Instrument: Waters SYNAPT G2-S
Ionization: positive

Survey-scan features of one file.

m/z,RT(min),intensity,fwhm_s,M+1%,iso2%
305.1534,7.57,9.6e1,9,-,-
182.9612,7.59,2.2e2,19,-,-
855.7439,7.59,1.8e2,10,-,-
602.5172,7.59,1.6e2,16,-,-
230.2476,7.59,1.5e2,6,-,-
128.9707,7.59,1.1e2,10,-,-
236.9354,7.62,2.6e2,13,-,-
856.7386,7.62,2.5e2,20,-,-
323.1442,7.62,1.3e2,16,-,-
144.0803,7.62,1.1e2,10,-,-
423.2318,7.63,2.7e2,13,-,-
212.8800,7.63,1.8e2,20,-,-
97.9529,7.63,1.5e2,19,-,-
71.9393,7.63,1.1e2,11,-,-
161.1305,7.63,1.1e2,19,-,-
903.7395,7.65,4.3e2,10,-,-
197.9151,7.65,1.2e2,17,-,-
228.2669,7.66,5.8e2,5,-,-
855.7345,7.66,3.3e2,43,-,-
174.9905,7.66,2.6e2,25,-,-
262.1125,7.66,1.9e2,9,-,-
235.1670,7.68,3.4e2,15,-,-
872.7701,7.68,3.0e2,10,-,-
175.1465,7.68,2.3e2,33,-,-
447.8468,7.68,2.1e2,8,-,-
185.8836,7.68,2.0e2,25,-,-
275.8858,7.68,1.8e2,32,-,-
216.1242,7.68,1.8e2,7,-,-
403.1940,7.68,1.5e2,12,-,-
904.7359,7.70,4.2e2,14,-,-
217.8591,7.70,2.8e2,8,-,-
487.2105,7.70,2.2e2,14,-,-
325.2140,7.70,1.8e2,17,-,-
257.1358,7.70,1.7e2,9,-,-
327.2273,7.70,9.7e1,13,-,-
347.2171,7.75,4.7e2,4,-,-
365.2017,7.75,3.4e2,13,-,-
208.9431,7.75,3.2e2,18,-,-
303.1188,7.75,2.9e2,14,-,-
233.0774,7.75,2.3e2,10,-,-
